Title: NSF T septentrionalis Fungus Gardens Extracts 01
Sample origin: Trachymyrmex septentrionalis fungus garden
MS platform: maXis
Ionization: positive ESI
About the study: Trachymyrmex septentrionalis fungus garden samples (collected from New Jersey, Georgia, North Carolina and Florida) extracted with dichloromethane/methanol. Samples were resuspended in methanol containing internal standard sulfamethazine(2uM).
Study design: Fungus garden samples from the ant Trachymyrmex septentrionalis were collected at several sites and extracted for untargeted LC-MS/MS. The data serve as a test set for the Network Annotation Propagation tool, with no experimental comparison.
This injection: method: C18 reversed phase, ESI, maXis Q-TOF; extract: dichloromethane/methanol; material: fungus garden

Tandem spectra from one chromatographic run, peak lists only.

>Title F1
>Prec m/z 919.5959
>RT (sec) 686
"mass/charge","Relative intensity (%)"
"369.244","14"
"377.194","15"
"460.342","17"
"515.335","15"
"527.397","9"
"553.259","17"
"567.250","17"
"568.422","9"
"569.266","13"
"578.292","27"
"579.308","14"
"581.254","12"
"582.283","19"
"605.322","14"
"607.245","12"
"608.250","30"
"621.250","15"
"623.241","10"
"624.255","13"
"636.266","13"
"637.241","16"
"637.278","29"
"640.275","17"
"641.291","66"
"642.290","11"
"677.970","11"
"859.547","12"
"884.603","10"
"901.562","15"
"902.533","13"
"915.689","11"
"916.721","9"
"917.275","15"
"917.544","24"
"917.720","11"
"919.599","100"

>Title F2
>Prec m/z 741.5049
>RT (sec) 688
"mass/charge","Relative intensity (%)"
"215.011","8"
"227.104","7"
"232.137","8"
"273.143","10"
"285.307","7"
"309.134","8"
"332.266","7"
"337.281","8"
"376.304","7"
"385.191","6"
"407.307","8"
"415.273","6"
"416.229","8"
"421.266","6"
"438.394","6"
"461.317","7"
"481.319","5"
"496.271","7"
"533.325","5"
"551.329","8"
"551.511","17"
"555.729","6"
"599.501","12"
"600.511","6"
"609.379","7"
"615.403","6"
"662.708","9"
"673.527","9"
"677.180","7"
"685.457","10"
"690.075","6"
"737.566","9"
"737.690","10"
"739.582","15"
"739.698","6"
"741.507","100"

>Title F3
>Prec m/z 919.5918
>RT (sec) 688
"mass/charge","Relative intensity (%)"
"261.127","10"
"313.286","9"
"491.263","9"
"506.265","12"
"535.231","9"
"538.253","9"
"546.261","11"
"565.263","11"
"568.251","13"
"569.220","16"
"569.276","9"
"570.267","9"
"577.230","13"
"581.281","8"
"604.277","7"
"622.296","14"
"634.373","13"
"638.255","7"
"639.231","8"
"640.222","12"
"640.280","25"
"641.288","31"
"642.292","27"
"645.238","9"
"698.502","9"
"725.519","9"
"788.466","7"
"789.968","8"
"796.624","14"
"841.565","10"
"849.738","8"
"889.412","8"
"901.532","12"
"909.513","12"
"917.567","12"
"919.586","100"

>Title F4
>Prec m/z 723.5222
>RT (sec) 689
"mass/charge","Relative intensity (%)"
"202.169","16"
"202.874","25"
"215.111","16"
"222.150","23"
"409.092","17"
"410.298","23"
"431.299","13"
"439.364","27"
"453.216","23"
"495.268","78"
"496.281","23"
"499.371","18"
"515.453","16"
"528.350","12"
"551.339","49"
"552.331","87"
"576.155","14"
"577.284","12"
"579.362","91"
"580.368","40"
"581.493","23"
"607.401","37"
"608.385","25"
"663.444","29"
"664.454","13"
"664.861","12"
"685.423","29"
"686.439","28"
"703.471","19"
"705.495","100"
"705.547","28"
"706.494","55"
"707.483","25"
"720.647","21"
"721.525","38"
"721.628","20"

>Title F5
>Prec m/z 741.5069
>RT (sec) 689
"mass/charge","Relative intensity (%)"
"229.160","7"
"229.191","6"
"259.243","8"
"260.328","10"
"264.047","11"
"269.100","5"
"306.074","8"
"315.132","5"
"317.245","5"
"325.289","5"
"408.249","4"
"411.337","6"
"423.271","3"
"423.350","7"
"430.415","8"
"461.447","5"
"471.356","6"
"550.984","4"
"551.509","5"
"552.511","5"
"588.319","6"
"592.591","8"
"600.500","6"
"627.475","8"
"638.410","6"
"643.501","7"
"685.749","6"
"707.361","4"
"708.571","5"
"710.244","4"
"719.505","6"
"722.605","4"
"737.586","5"
"739.562","9"
"739.709","3"
"741.510","100"

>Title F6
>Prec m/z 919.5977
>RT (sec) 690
"mass/charge","Relative intensity (%)"
"348.226","10"
"365.344","5"
"491.204","4"
"565.226","10"
"567.242","4"
"568.199","14"
"568.265","6"
"569.220","21"
"570.213","11"
"578.238","6"
"579.265","7"
"579.352","4"
"582.279","7"
"591.263","9"
"600.242","5"
"613.211","7"
"619.130","7"
"633.308","5"
"636.246","7"
"640.291","15"
"641.307","24"
"645.232","7"
"645.264","8"
"646.240","12"
"749.569","5"
"846.626","5"
"850.647","12"
"873.533","5"
"886.554","7"
"888.971","4"
"901.517","5"
"903.588","10"
"915.530","4"
"916.195","8"
"917.534","9"
"919.592","100"

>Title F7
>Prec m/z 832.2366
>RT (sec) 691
"mass/charge","Relative intensity (%)"
"221.083","36"
"225.049","36"
"227.015","16"
"239.093","35"
"240.094","16"
"245.069","15"
"267.008","12"
"268.000","19"
"268.986","11"
"281.048","25"
"282.049","14"
"283.048","18"
"284.045","10"
"285.006","24"
"299.060","45"
"300.056","16"
"346.970","12"
"355.067","100"
"356.068","59"
"356.141","10"
"357.067","27"
"359.027","24"
"361.024","20"
"362.044","11"
"373.080","15"
"401.314","13"
"401.980","18"
"415.037","42"
"416.034","15"
"429.082","10"
"430.086","14"
"475.012","13"
"477.008","10"
"478.974","14"
"779.689","10"
"830.519","11"

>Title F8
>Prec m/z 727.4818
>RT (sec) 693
"mass/charge","Relative intensity (%)"
"181.104","5"
"189.161","7"
"192.984","3"
"205.105","5"
"237.190","9"
"251.202","5"
"253.219","5"
"277.165","3"
"287.285","9"
"305.998","8"
"317.208","10"
"377.327","7"
"391.228","4"
"395.298","7"
"410.374","5"
"433.313","23"
"433.517","3"
"434.311","6"
"437.339","5"
"541.312","4"
"559.499","4"
"561.475","6"
"598.479","6"
"623.604","10"
"639.494","5"
"652.548","4"
"668.592","4"
"669.536","3"
"685.443","10"
"688.449","3"
"689.874","2"
"692.651","6"
"724.495","6"
"725.589","7"
"725.683","4"
"727.480","100"

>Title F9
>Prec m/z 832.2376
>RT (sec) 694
"mass/charge","Relative intensity (%)"
"221.085","9"
"225.041","7"
"239.094","36"
"240.100","8"
"266.999","6"
"268.989","4"
"281.052","13"
"282.056","4"
"285.017","10"
"296.099","4"
"299.061","59"
"300.057","15"
"301.067","9"
"303.013","4"
"313.112","6"
"341.018","5"
"355.070","100"
"356.071","31"
"357.064","9"
"359.031","26"
"360.026","5"
"374.071","4"
"401.988","4"
"415.034","24"
"416.031","21"
"417.038","10"
"418.992","11"
"419.991","5"
"429.095","15"
"430.090","11"
"431.080","10"
"435.046","4"
"489.058","6"
"503.102","4"
"505.116","4"
"506.105","4"

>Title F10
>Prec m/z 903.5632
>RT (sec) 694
"mass/charge","Relative intensity (%)"
"240.103","14"
"421.229","11"
"519.240","17"
"531.232","24"
"537.240","24"
"538.265","26"
"539.263","20"
"563.215","15"
"563.265","10"
"565.243","33"
"581.280","10"
"583.270","14"
"593.287","17"
"595.262","10"
"605.246","19"
"606.279","14"
"607.256","17"
"623.264","14"
"624.247","25"
"624.368","10"
"625.255","66"
"626.255","37"
"626.291","20"
"629.403","14"
"635.287","10"
"767.319","11"
"799.619","10"
"800.567","11"
"844.627","11"
"860.543","13"
"885.550","16"
"888.511","15"
"900.620","13"
"901.532","10"
"901.583","18"
"903.554","100"

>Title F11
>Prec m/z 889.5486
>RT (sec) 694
"mass/charge","Relative intensity (%)"
"333.207","15"
"473.231","10"
"474.213","7"
"501.388","13"
"549.193","8"
"549.257","27"
"549.374","10"
"551.227","39"
"552.239","25"
"589.258","8"
"593.274","17"
"594.284","29"
"608.256","15"
"609.255","19"
"609.442","5"
"610.251","17"
"611.254","100"
"612.245","45"
"621.198","10"
"755.612","8"
"761.581","7"
"773.511","14"
"827.836","9"
"854.618","8"
"871.527","14"
"872.522","9"
"885.553","12"
"886.508","13"
"886.572","10"
"887.574","63"
"887.635","14"
"889.554","73"

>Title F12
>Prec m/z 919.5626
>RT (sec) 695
"mass/charge","Relative intensity (%)"
"206.130","38"
"327.184","46"
"448.225","38"
"477.270","35"
"486.242","36"
"504.246","29"
"520.178","32"
"522.247","29"
"534.251","33"
"536.240","55"
"563.263","44"
"564.262","35"
"567.251","34"
"572.238","30"
"578.291","100"
"579.282","78"
"591.256","44"
"593.259","30"
"604.267","63"
"605.302","30"
"622.278","49"
"623.290","61"
"624.283","39"
"639.230","39"
"641.301","51"
"651.281","36"
"678.294","33"
"695.110","34"
"808.541","31"
"852.541","31"
"886.571","29"
"901.547","38"
"902.555","32"
"903.587","39"
"916.556","45"
"917.558","32"
